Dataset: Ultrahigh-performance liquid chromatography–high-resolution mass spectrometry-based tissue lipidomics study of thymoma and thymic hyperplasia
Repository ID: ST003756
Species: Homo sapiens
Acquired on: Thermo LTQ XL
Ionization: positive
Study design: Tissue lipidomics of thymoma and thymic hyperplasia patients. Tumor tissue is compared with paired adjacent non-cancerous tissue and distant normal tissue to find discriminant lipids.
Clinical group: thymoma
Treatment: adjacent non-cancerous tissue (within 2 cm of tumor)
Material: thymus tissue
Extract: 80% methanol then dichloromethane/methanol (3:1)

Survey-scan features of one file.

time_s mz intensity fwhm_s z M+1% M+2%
456 780.631 5.2e3 31 - - -
456 810.679 4.9e3 13 - - -
457 100.075 5.8e3 37 - - -
457 198.700 3.8e3 8 - - -
458 986.762 1.3e4 39 1 62 -
458 572.486 1.2e4 45 - - -
459 958.731 7.9e3 38 - - -
460 781.635 3.6e3 15 - - -
460 944.752 3.1e3 40 - - -
461 832.489 3.0e3 12 - - -
462 784.557 6.2e3 12 1 71 -
462 836.694 3.9e3 21 - - -
462 634.621 3.3e3 51 - - -
462 218.211 3.3e3 43 - - -
463 763.528 9.7e3 17 - - -
463 784.611 8.9e3 13 1 44 -
463 808.662 7.2e3 26 1 49 -
463 717.617 4.4e3 11 - - -
463 717.559 4.3e3 8 - - -
463 738.501 3.4e3 16 - - -
464 788.595 3.1e3 9 - - -
465 784.621 8.1e3 10 1 48 -
466 762.525 2.8e4 14 - - -
466 942.736 3.3e3 60 1 60 -
466 824.658 3.1e3 26 - - -
466 764.532 3.0e3 13 - - -
467 834.677 6.3e3 34 1 58 -
467 246.242 3.1e3 41 - - -
468 812.542 6.2e4 14 1 42 11
468 970.767 4.0e3 29 1 67 -
468 806.647 3.5e3 34 - - -
471 838.555 1.2e4 17 - - -
471 692.556 1.1e4 16 1 41 -
472 796.582 3.1e4 13 1 42 9
472 880.587 1.6e4 15 1 54 -
472 743.602 6.7e3 14 1 42 -
473 774.598 2.0e4 11 1 53 -
474 611.151 9.4e3 14 1 44 -
475 616.182 3.5e3 8 - - -
475 992.808 3.3e3 31 - - -
476 610.149 8.6e3 17 - - -
476 839.558 6.2e3 19 - - -
477 196.816 9.0e3 18 - - -
477 611.134 8.2e3 7 1 63 -
477 611.216 6.8e3 18 1 54 -
477 611.239 5.8e3 4 - - -
478 152.548 6.0e3 12 - - -
478 198.705 5.7e3 7 - - -
478 152.798 3.8e3 12 - - -
478 794.817 3.5e3 22 - - -
478 800.612 3.4e3 28 - - -
479 613.198 5.2e3 21 - - -
479 131.117 3.7e3 23 - - -
480 610.208 2.3e4 12 1 47 43
480 611.160 1.2e4 14 - - -
480 612.160 9.6e3 12 1 32 -
480 227.164 3.3e3 10 - - -
481 610.156 1.7e4 11 - - -
481 610.236 9.7e3 9 1 55 -
481 610.104 4.8e3 9 - - -
481 198.709 3.6e3 15 - - -
482 429.331 3.5e3 26 - - -
483 218.138 4.0e3 30 - - -
483 794.812 3.4e3 5 - - -
484 718.571 1.2e4 20 1 39 -
484 783.569 3.5e3 14 - - -
484 125.985 3.3e3 40 - - -
484 502.290 3.2e3 16 - - -
484 129.102 3.1e3 43 - - -
485 756.551 1.7e4 12 1 41 -
485 161.070 3.4e3 18 - - -
485 584.522 3.1e3 16 - - -
486 660.637 2.1e4 52 1 36 -
486 742.570 6.3e3 14 1 55 -
486 196.815 6.3e3 6 - - -
487 794.603 5.2e4 14 1 40 13
488 782.566 6.2e3 16 - - -
491 436.341 7.0e4 92 - - -
491 522.595 1.1e4 53 - - -
493 600.518 1.1e4 14 1 27 -
493 201.008 3.5e3 26 - - -
493 158.081 3.2e3 61 - - -
494 530.345 1.6e4 89 - - -
494 205.085 6.2e3 25 - - -
494 875.530 3.9e3 29 1 58 -
495 130.158 2.4e4 93 - - -
495 594.580 1.3e4 13 1 36 -
495 522.522 5.0e3 12 - - -
496 324.216 2.6e4 86 1 14 -
496 724.525 7.7e3 13 1 45 -
496 810.521 4.2e3 27 - - -
496 791.549 4.1e3 23 1 64 -
497 141.113 1.3e4 89 - - -
497 143.081 3.0e3 44 - - -
498 833.597 4.2e3 30 - - -
499 980.773 5.2e3 57 - - -
499 936.747 3.4e3 20 - - -
500 810.599 6.7e4 14 1 41 10
500 523.598 4.4e3 49 - - -
500 112.050 3.6e3 38 - - -
